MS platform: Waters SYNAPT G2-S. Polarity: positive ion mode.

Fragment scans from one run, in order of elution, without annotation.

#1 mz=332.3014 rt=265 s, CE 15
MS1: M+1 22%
MZ = np.array([91.0465,92.0505,240.2472,241.2504,332.3017])
intensity = np.array([18,2,46,10,100])

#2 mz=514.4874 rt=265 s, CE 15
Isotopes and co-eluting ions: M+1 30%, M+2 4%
MZ = np.array([58.0072,63.8956,180.0681,212.2191,227.2426,240.0664,240.2460,241.2501,282.2928,307.0940,347.1190,409.4745,422.4337,423.4359,424.4412,475.1171,499.4289,514.4874])
intensity = np.array([1,1,1,2,1,1,22,3,2,1,1,1,33,17,6,1,2,100])

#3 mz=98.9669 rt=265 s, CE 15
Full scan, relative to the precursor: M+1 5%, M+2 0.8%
MZ = np.array([50.9434,52.0709,55.0395,74.0950,76.0468])
intensity = np.array([84,100,72,53,59])

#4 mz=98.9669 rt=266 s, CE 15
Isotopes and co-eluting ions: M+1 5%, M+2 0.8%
MZ = np.array([59.0695,74.6503,89.3395])
intensity = np.array([67,56,100])

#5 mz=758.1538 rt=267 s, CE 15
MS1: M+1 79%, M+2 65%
MZ = np.array([147.0500,147.0542,207.0148,208.0128,221.0652,281.0255,282.0255,283.0315,326.9381,340.9868,342.9820,355.0394,415.0059,415.9971,429.0513,503.0615,504.0618,758.1516])
intensity = np.array([10,11,26,12,35,100,24,9,13,31,17,17,9,15,30,14,11,33])

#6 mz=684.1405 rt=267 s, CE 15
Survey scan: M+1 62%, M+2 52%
MZ = np.array([73.0406,147.0516,207.0136,208.0128,221.0642,223.0648,266.9740,340.9830,340.9920,341.9893,342.9842,355.0399,400.9537,429.0415,429.0530,430.0461,431.0505,684.1382])
intensity = np.array([27,24,66,19,75,20,63,84,100,31,23,50,33,24,61,25,53,44])

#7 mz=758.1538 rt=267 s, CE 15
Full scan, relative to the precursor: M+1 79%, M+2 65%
MZ = np.array([147.0502,147.0542,207.0128,221.0647,266.9768,281.0262,282.0257,326.9391,327.9370,340.9875,341.9851,342.9842,355.0396,414.9980,415.9991,429.0527,503.0640,758.1454])
intensity = np.array([19,31,18,32,13,100,31,20,11,56,25,11,25,26,17,22,26,19])

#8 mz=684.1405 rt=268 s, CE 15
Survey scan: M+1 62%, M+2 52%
MZ = np.array([73.0408,207.0133,208.0215,221.0646,222.0674,266.9778,267.9791,281.0266,340.9872,341.9864,342.9832,355.0322,355.0407,356.0400,401.9476,429.0486,431.0482,684.1409])
intensity = np.array([8,11,9,25,19,12,11,21,100,27,13,20,17,15,7,40,11,25])

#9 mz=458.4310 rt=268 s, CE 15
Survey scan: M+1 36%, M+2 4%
MZ = np.array([91.0468,94.0162,100.9513,199.2099,204.2124,209.8609,212.2189,225.7822,259.8599,305.8628,321.2056,366.3768,367.3798,394.8606,397.7859,417.9427,420.0313,458.4294])
intensity = np.array([6,5,3,4,4,4,18,3,3,4,4,56,13,4,3,3,10,100])

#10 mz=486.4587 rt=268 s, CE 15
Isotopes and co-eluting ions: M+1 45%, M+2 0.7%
MZ = np.array([117.0245,163.1352,193.0678,198.2045,212.2140,212.2197,213.2233,240.2457,241.2495,274.0911,327.0892,330.2896,394.4057,395.3977,395.4048,396.4114,473.1967,486.4592])
intensity = np.array([3,2,3,8,6,17,4,10,5,3,3,3,36,5,12,6,5,100])

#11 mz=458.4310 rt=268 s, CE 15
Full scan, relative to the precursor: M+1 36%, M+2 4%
MZ = np.array([91.0469,112.8847,195.0755,212.2178,213.2204,213.2258,266.2529,294.0526,327.8005,340.9899,346.1888,366.3747,367.0652,367.3794,368.3807,368.3907,454.6506,458.4323])
intensity = np.array([7,1,2,24,2,5,1,3,2,1,2,21,2,9,2,2,3,100])

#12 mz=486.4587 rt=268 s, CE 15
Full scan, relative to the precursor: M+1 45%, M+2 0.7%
MZ = np.array([97.9818,198.2018,212.2173,223.1300,240.2475,243.0556,247.0225,273.0500,289.1671,296.2746,317.1600,328.2272,365.1136,394.3675,394.4047,395.4085,400.9555,486.4586])
intensity = np.array([9,5,18,3,27,3,6,4,3,5,3,3,5,3,100,21,4,88])

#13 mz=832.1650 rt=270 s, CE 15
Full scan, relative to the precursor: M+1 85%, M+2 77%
MZ = np.array([147.0537,184.2092,207.0138,221.0621,266.9766,281.0240,281.0294,282.0276,283.0202,326.9390,340.9857,341.9894,355.0388,356.0390,357.0345,380.1965,414.9973,832.1606])
intensity = np.array([14,14,35,23,31,53,21,25,12,22,27,13,100,37,19,12,16,34])

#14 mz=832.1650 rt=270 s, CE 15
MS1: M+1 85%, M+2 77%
MZ = np.array([73.0398,147.0512,207.0152,221.0635,266.9760,281.0265,282.0223,326.9337,340.9824,340.9913,341.9890,342.9859,355.0370,356.0367,357.0369,415.0004,429.0490,832.1666])
intensity = np.array([12,17,11,50,23,69,9,9,13,19,12,15,100,36,24,10,11,28])

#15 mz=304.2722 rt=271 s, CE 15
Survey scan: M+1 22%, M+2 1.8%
MZ = np.array([91.0464,92.0492,93.0532,101.8903,184.0699,193.1146,212.2184,213.2204,304.2726])
intensity = np.array([39,6,3,2,2,3,85,10,100])

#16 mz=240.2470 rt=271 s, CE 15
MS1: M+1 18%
MZ = np.array([68.0302,98.9672,124.0523,133.0350,135.0691,149.0466,158.9612,190.0834,238.0368,238.1925,240.2466])
intensity = np.array([4,14,5,5,5,10,10,7,4,9,100])

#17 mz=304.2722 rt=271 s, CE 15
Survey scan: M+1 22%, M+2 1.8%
MZ = np.array([58.0607,88.0593,91.0461,92.0502,184.8153,212.2175,213.2224,214.2266,258.2354,289.2012,304.2724])
intensity = np.array([3,2,43,4,4,96,9,3,3,2,100])

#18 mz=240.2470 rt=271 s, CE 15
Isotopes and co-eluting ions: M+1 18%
MZ = np.array([69.0633,82.0557,139.0438,158.9617,168.1929,193.1511,199.0824,203.8695,223.0680,240.2491])
intensity = np.array([26,12,9,21,18,7,8,8,13,100])

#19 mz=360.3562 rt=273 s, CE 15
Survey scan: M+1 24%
MZ = np.array([54.0561,58.0642,65.0374,77.0120,91.0531,92.0569,108.9501,150.1053,240.2636,264.0906,265.8980,268.2960,268.7293,269.2999,303.1148,315.0734,331.8037,360.3564])
intensity = np.array([1,1,1,1,29,5,1,1,1,1,1,48,1,9,1,1,2,100])

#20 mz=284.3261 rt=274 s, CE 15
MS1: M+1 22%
MZ = np.array([78.0975,94.0485,116.9319,121.0776,136.0498,146.0575,148.0865,197.1005,202.1274,227.0280,250.9593,253.1460,257.0628,260.0818,267.9934,272.0777,276.0830,284.3265])
intensity = np.array([5,7,6,6,6,6,7,5,4,5,4,6,4,4,5,5,6,100])

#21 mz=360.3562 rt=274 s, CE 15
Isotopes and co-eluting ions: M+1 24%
MZ = np.array([91.0535,92.0582,189.8542,268.2946,269.2990,360.3559])
intensity = np.array([19,2,2,36,11,100])

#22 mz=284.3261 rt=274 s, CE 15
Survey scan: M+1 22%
MZ = np.array([81.9557,121.0635,133.1137,133.9548,142.0566,175.8037,177.1087,199.0929,204.9765,214.8985,241.0606,246.7337,266.9863,284.3223,284.3289])
intensity = np.array([7,15,9,11,6,7,7,12,13,11,15,6,17,88,100])

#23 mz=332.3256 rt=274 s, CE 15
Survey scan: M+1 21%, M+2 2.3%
MZ = np.array([91.0531,92.0573,240.2648,241.2686,332.3257])
intensity = np.array([24,2,48,8,100])

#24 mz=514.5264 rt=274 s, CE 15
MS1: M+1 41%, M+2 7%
MZ = np.array([72.0093,195.9291,226.2488,240.2639,296.7829,332.1431,345.1356,347.1443,351.9204,382.1582,394.1381,422.4583,422.4666,423.4708,423.4801,424.4700,431.8936,514.5268])
intensity = np.array([2,2,4,29,3,2,3,3,3,2,2,18,53,18,4,5,2,100])

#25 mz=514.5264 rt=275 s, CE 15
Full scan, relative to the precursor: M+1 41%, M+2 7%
MZ = np.array([91.0529,149.9662,226.2514,240.2659,241.2676,273.1301,318.3192,332.1251,387.2664,389.8678,422.4652,422.9608,423.0117,423.4667,457.0683,491.1522,496.8444,514.5256])
intensity = np.array([2,3,2,24,6,2,2,2,1,2,50,3,1,20,1,2,2,100])

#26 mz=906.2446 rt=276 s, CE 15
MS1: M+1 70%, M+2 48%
MZ = np.array([207.0294,221.0780,221.0848,266.9935,281.0463,318.1959,341.0131,342.0134,355.0629,355.0700,356.0618,357.0671,415.0278,429.0749,429.0833,430.0880,510.2575,906.2357])
intensity = np.array([33,25,24,14,57,15,100,24,42,18,22,16,16,31,44,21,15,39])

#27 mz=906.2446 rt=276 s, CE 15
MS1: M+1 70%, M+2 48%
MZ = np.array([147.0648,207.0288,209.0246,221.0819,222.0800,266.9929,281.0460,341.0117,342.0099,343.0090,355.0640,357.0640,429.0815,430.0745,430.0854,431.0815,854.7876,906.2521])
intensity = np.array([25,16,12,41,26,15,51,56,13,11,100,17,52,13,17,15,12,19])

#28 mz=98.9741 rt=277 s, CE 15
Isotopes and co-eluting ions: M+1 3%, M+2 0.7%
MZ = np.array([51.0278,52.5162,70.4580,70.5057,91.9765])
intensity = np.array([27,16,25,100,18])

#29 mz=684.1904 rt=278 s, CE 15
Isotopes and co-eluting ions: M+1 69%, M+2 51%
MZ = np.array([147.0627,207.0300,209.0236,221.0828,281.0489,324.9829,326.9609,341.0079,341.0160,342.0094,342.0171,343.0074,355.0641,401.9746,429.0835,430.0802,431.0805,684.1899])
intensity = np.array([52,47,13,74,24,17,11,62,43,41,49,12,66,15,100,30,60,31])

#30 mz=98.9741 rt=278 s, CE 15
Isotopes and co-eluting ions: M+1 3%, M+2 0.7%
MZ = np.array([61.9546,66.9453,69.3265])
intensity = np.array([8,10,100])

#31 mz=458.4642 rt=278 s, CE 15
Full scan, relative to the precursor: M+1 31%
MZ = np.array([58.0667,91.0521,124.8661,129.9578,198.2191,200.2376,212.2338,213.2369,213.9588,306.9673,359.7049,366.3997,366.4077,367.4075,418.7504,425.2205,434.1423,458.4645])
intensity = np.array([5,5,7,5,6,5,30,12,4,6,6,35,26,32,7,7,5,100])

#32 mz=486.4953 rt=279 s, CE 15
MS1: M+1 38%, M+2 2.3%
MZ = np.array([91.0552,135.0425,201.1045,226.2521,240.2663,289.8954,348.8342,370.7161,394.4344,395.4362,398.9009,400.9902,412.2502,430.7384,458.2227,463.7459,473.3310,486.4931])
intensity = np.array([3,4,3,3,21,3,6,2,46,14,2,3,2,2,8,2,3,100])

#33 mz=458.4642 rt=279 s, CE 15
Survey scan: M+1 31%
MZ = np.array([82.9430,91.0506,91.0544,109.0435,200.2319,211.1058,212.2354,279.7791,290.2789,307.1203,366.4040,367.4100,368.4103,368.4206,381.1875,398.3700,427.0743,458.4648])
intensity = np.array([1,2,2,1,1,2,28,2,2,1,51,8,5,2,2,2,1,100])

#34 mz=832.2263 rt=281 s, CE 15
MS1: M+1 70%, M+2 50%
MZ = np.array([73.0465,147.0641,207.0288,207.0353,221.0784,221.0831,223.0798,266.9995,281.0464,282.0526,341.0115,355.0634,356.0631,357.0605,398.9987,503.0986,832.2168,832.2369])
intensity = np.array([16,28,16,9,19,47,12,10,44,12,31,100,26,19,11,16,11,20])

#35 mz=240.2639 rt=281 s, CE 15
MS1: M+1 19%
MZ = np.array([66.9672,98.9740,126.0996,129.0686,133.0973,139.9507,158.0807,172.1068,198.1052,201.0353,202.0579,205.8798,207.9230,225.0361,226.0779,240.2648])
intensity = np.array([9,4,6,3,3,11,5,12,18,13,7,5,5,5,3,100])

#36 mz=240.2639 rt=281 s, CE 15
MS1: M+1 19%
MZ = np.array([91.9325,105.0659,119.9326,142.0688,148.0729,155.0789,158.9797,164.9012,166.1265,181.1622,194.2012,227.1074,228.0936,240.2616])
intensity = np.array([7,7,7,5,7,7,9,5,6,21,7,11,17,100])

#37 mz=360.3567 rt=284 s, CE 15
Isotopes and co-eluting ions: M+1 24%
MZ = np.array([60.0259,65.0378,91.0530,119.0836,223.1072,252.7603,268.2951,269.2987,298.7975,319.9138,330.1264,360.3562])
intensity = np.array([1,2,12,2,1,1,41,10,2,1,1,100])

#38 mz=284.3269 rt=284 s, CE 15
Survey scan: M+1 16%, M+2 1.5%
MZ = np.array([96.0451,111.0942,182.1690,184.0841,186.0820,194.0602,197.1008,240.2636,242.1457,256.0493,266.9909,268.9920,284.3268])
intensity = np.array([7,7,14,5,7,11,6,6,6,5,5,5,100])

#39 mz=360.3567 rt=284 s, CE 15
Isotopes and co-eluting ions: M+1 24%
MZ = np.array([58.0634,91.0524,91.0563,203.7860,268.2955,269.2963,269.3044,360.3563])
intensity = np.array([1,10,3,1,54,7,3,100])

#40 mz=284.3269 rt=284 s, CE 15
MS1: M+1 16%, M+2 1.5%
MZ = np.array([155.1577,176.1087,183.0871,200.1105,201.0168,206.1039,216.1712,242.0117,268.9883,269.0113,284.3265])
intensity = np.array([8,7,5,4,4,4,3,6,3,3,100])

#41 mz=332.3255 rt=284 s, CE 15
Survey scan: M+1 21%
MZ = np.array([91.0532,92.0557,240.2648,241.2679,332.3257])
intensity = np.array([19,1,44,7,100])

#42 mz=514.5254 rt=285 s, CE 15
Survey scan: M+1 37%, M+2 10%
MZ = np.array([92.0561,198.2189,202.8024,213.2329,226.2485,240.2633,241.2609,241.2670,267.9057,332.1350,340.7983,422.4637,422.8436,423.1808,423.4701,424.4609,451.8095,514.5262])
intensity = np.array([2,2,2,2,3,23,2,2,2,3,1,57,1,1,11,4,3,100])

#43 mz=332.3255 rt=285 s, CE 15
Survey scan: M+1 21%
MZ = np.array([91.0531,92.0556,240.2648,241.2683,332.3260])
intensity = np.array([18,2,51,8,100])

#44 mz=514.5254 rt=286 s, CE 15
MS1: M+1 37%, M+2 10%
MZ = np.array([240.2644,240.7754,240.8127,241.2709,320.1399,330.1200,345.1332,347.1461,384.0381,421.9229,422.4660,423.4612,423.4763,424.2028,424.4741,460.3491,500.3623,514.5256])
intensity = np.array([23,2,2,2,2,2,2,1,3,2,43,3,9,2,3,1,1,100])

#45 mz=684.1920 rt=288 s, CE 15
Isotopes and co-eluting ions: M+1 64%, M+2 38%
MZ = np.array([73.0448,147.0656,207.0357,221.0806,266.9978,281.0429,341.0136,342.0140,343.0058,343.0139,355.0641,356.0629,358.0648,429.0794,430.0805,477.1108,611.3171,684.1862])
intensity = np.array([17,22,19,48,19,21,100,52,13,16,54,32,17,63,29,14,15,21])

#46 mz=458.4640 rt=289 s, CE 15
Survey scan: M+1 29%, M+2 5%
MZ = np.array([91.0558,110.9714,186.9260,198.2173,212.2339,279.9708,287.3005,332.3302,341.0141,366.4023,366.6777,367.4031,367.4156,367.8646,374.3682,388.0564,443.3917,458.4643])
intensity = np.array([3,2,4,4,16,2,3,3,5,55,5,14,4,2,3,2,3,100])

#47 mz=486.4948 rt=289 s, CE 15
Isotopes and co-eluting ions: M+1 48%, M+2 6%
MZ = np.array([91.0539,153.8808,198.2159,212.2354,213.2372,216.9734,240.2652,240.7245,241.2684,296.3304,371.2195,385.1434,394.4344,395.4379,427.8167,428.8949,461.2989,486.4957])
intensity = np.array([3,3,3,14,2,4,9,2,3,3,4,3,68,15,2,2,6,100])

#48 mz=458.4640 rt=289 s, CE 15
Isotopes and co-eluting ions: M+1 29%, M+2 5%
MZ = np.array([91.0535,112.8929,146.0681,154.9063,183.0373,212.2340,213.2364,247.1968,293.1158,321.2708,366.4030,367.3974,367.4094,368.3989,388.2113,426.2499,433.8307,458.4651])
intensity = np.array([3,2,2,1,2,35,5,2,2,1,30,7,13,3,1,4,2,100])

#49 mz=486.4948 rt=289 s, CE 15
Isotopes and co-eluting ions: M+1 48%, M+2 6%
MZ = np.array([58.0644,198.2221,212.2326,240.2606,240.2661,241.2697,258.7089,301.8226,303.0359,351.0276,394.4268,394.4348,395.4383,396.4355,396.8687,454.3227,458.8673,486.4958])
intensity = np.array([3,4,16,7,6,15,4,4,4,3,13,45,15,14,3,5,3,100])

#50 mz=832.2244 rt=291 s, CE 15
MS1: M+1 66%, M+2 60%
MZ = np.array([147.0620,221.0784,221.0837,222.0819,267.9912,271.0711,281.0447,282.0477,341.0099,355.0655,356.0642,356.0706,357.0587,429.0890,606.1734,734.9206,783.8965,832.2224])
intensity = np.array([33,32,37,32,15,17,78,24,51,100,33,30,15,14,16,15,16,31])

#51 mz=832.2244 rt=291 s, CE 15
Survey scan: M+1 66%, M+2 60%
MZ = np.array([147.0625,149.0442,221.0827,266.9934,281.0379,281.0483,281.0572,283.0498,341.0089,355.0648,356.0629,357.0591,400.9785,415.0303,429.0834,503.1058,597.8363,832.2239])
intensity = np.array([17,11,34,31,8,24,8,8,35,100,20,20,14,9,9,9,8,26])

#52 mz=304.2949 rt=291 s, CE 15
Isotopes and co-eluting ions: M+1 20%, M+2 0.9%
MZ = np.array([91.0529,92.0577,137.0564,150.8668,151.1747,155.0798,187.2064,190.1590,200.8466,212.2323,212.2374,213.2391,225.0084,230.2110,250.9818,283.0905,301.0186,304.2953])
intensity = np.array([37,3,2,2,2,2,1,1,2,43,15,6,2,3,2,2,2,100])

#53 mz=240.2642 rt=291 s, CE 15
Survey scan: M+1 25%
MZ = np.array([77.9874,96.0424,98.9740,135.0264,140.9646,158.9783,160.0424,182.8124,190.7698,196.1669,210.2254,222.1209,228.1197,240.2648])
intensity = np.array([10,10,23,10,43,11,51,10,14,8,29,21,10,100])

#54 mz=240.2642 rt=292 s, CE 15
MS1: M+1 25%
MZ = np.array([77.0368,83.9594,96.0662,98.9736,107.0851,112.0523,126.8350,173.0653,187.0270,240.2668])
intensity = np.array([10,7,19,9,11,8,7,6,10,100])

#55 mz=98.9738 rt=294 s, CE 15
MZ = np.array([51.0668,67.9252,77.9034,77.9459])
intensity = np.array([88,100,100,100])

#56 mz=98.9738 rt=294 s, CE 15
MZ = np.array([54.8040,62.3431,70.0010])
intensity = np.array([100,69,78])

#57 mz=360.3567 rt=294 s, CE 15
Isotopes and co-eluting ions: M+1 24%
MZ = np.array([58.0643,91.0533,92.0553,158.8770,268.2964,269.2983,270.3009,318.1148,343.0657,360.3578])
intensity = np.array([1,9,1,1,35,11,1,1,1,100])

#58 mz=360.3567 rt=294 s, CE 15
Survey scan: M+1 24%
MZ = np.array([91.0531,268.2957,269.2995,270.3045,287.7633,289.1182,321.1679,343.1544,354.7661,360.3564])
intensity = np.array([19,41,10,1,1,1,1,1,1,100])

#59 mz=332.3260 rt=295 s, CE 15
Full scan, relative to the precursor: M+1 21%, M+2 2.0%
MZ = np.array([91.0532,92.0557,240.2647,241.2684,332.3260])
intensity = np.array([21,2,46,9,100])

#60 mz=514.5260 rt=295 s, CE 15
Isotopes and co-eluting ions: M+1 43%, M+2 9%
MZ = np.array([80.8721,80.9765,91.0524,238.7410,240.2650,241.2702,320.1384,333.3748,414.3006,422.4396,422.4659,423.2841,423.4673,423.4772,466.3339,476.3027,500.3795,514.5242])
intensity = np.array([2,2,2,2,22,6,3,3,3,2,50,3,13,4,2,2,2,100])

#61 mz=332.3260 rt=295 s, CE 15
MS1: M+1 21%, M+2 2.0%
MZ = np.array([91.0532,92.0564,240.2645,241.2681,332.3260])
intensity = np.array([18,2,52,8,100])

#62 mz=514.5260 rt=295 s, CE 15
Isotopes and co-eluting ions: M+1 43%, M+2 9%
MZ = np.array([58.0640,91.0524,153.9671,212.2354,232.0734,240.2644,241.2678,254.0887,272.0323,318.3130,343.1199,422.4642,423.4576,423.4693,423.4987,450.1832,485.3458,514.5257])
intensity = np.array([2,2,1,2,1,14,6,2,2,1,2,34,6,14,2,1,1,100])

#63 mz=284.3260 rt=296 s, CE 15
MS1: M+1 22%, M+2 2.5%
MZ = np.array([54.9512,61.0795,89.9488,95.0899,107.0397,116.0558,130.1573,154.9214,155.9836,158.9408,210.0085,219.8836,242.0998,244.9760,250.9670,257.2609,267.0007,284.3250])
intensity = np.array([9,16,9,8,8,8,12,7,11,15,7,12,7,15,9,11,12,100])

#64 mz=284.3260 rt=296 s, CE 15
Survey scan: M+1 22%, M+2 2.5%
MZ = np.array([58.9656,100.9372,112.0860,134.9406,159.0760,163.0832,166.0842,168.0589,201.9879,225.0976,240.2259,243.1313,250.9563,252.9635,257.1399,257.1969,266.9954,284.3262])
intensity = np.array([5,8,8,4,7,5,4,4,6,7,14,12,5,6,6,9,4,100])

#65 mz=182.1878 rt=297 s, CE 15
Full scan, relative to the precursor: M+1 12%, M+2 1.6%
MZ = np.array([87.0615,130.0077,148.8207,165.0989])
intensity = np.array([100,50,67,61])

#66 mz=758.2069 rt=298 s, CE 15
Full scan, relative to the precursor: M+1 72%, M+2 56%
MZ = np.array([73.0456,147.0652,207.0282,221.0793,222.0813,266.9966,281.0465,282.0442,282.0532,326.9618,341.0099,342.0114,355.0636,429.0825,430.0784,503.0964,504.0994,758.2067])
intensity = np.array([7,25,30,26,12,12,100,35,15,10,30,13,26,22,11,23,13,18])

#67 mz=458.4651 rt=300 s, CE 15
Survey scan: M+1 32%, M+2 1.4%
MZ = np.array([58.0639,95.0409,184.0713,189.1135,198.2200,203.1247,211.7859,212.2326,298.7379,309.0635,360.3576,366.4041,366.8875,367.4051,367.4150,396.0990,435.8039,458.4641])
intensity = np.array([3,3,3,2,3,3,3,17,2,3,3,32,2,11,3,4,3,100])

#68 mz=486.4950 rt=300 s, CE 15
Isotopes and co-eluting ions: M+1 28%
MZ = np.array([136.0676,173.0825,212.2329,226.2500,227.1973,240.2641,241.2639,256.1104,278.1345,394.4295,394.4414,395.2514,395.4379,425.9459,434.2769,460.2778,481.5018,486.4937])
intensity = np.array([2,3,4,4,3,8,3,2,2,24,15,2,10,2,4,2,3,100])

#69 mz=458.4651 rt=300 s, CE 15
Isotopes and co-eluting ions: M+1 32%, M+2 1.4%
MZ = np.array([91.0514,145.0662,161.0814,209.1119,212.2350,213.2357,247.8732,267.0524,291.6975,317.8936,364.0261,366.4041,367.4065,368.4106,371.0032,426.3159,444.5088,458.4624])
intensity = np.array([3,3,2,2,15,2,4,3,2,4,3,32,10,4,2,2,3,100])

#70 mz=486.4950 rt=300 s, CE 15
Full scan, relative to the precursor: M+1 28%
MZ = np.array([58.0636,212.2342,213.2386,227.1220,240.2639,245.8664,266.2331,297.1673,331.2057,336.3346,383.6920,388.8409,394.4323,395.4370,395.4459,396.4452,471.4025,486.4966])
intensity = np.array([4,17,3,4,27,6,3,2,4,4,4,3,42,19,4,9,3,100])

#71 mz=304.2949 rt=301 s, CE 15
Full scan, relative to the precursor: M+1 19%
MZ = np.array([58.0632,91.0532,92.0576,97.0275,111.9405,135.9886,141.8219,151.1700,191.7734,212.2335,213.2363,213.2410,214.2452,222.9312,222.9371,273.9253,292.9812,304.2946])
intensity = np.array([2,35,3,4,2,1,1,1,2,46,5,3,2,2,2,2,1,100])

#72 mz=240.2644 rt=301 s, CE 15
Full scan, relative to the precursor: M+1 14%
MZ = np.array([117.0561,118.0525,139.9255,140.1385,183.0610,200.9435,208.0935,227.2138])
intensity = np.array([35,41,33,35,27,88,33,100])

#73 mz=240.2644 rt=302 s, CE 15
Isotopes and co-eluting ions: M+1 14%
MZ = np.array([86.0935,116.9297,138.9483,140.9607,146.0970,161.1254,161.9712,166.0015,173.0025,238.3014,240.2647])
intensity = np.array([6,9,9,16,7,5,6,23,5,8,100])

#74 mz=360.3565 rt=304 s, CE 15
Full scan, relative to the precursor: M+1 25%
MZ = np.array([91.0530,119.0833,158.1239,241.1878,246.8638,268.2958,269.2992,270.2961,270.3043,284.1672,323.9958,360.3561])
intensity = np.array([19,1,1,1,1,41,6,1,1,1,1,100])
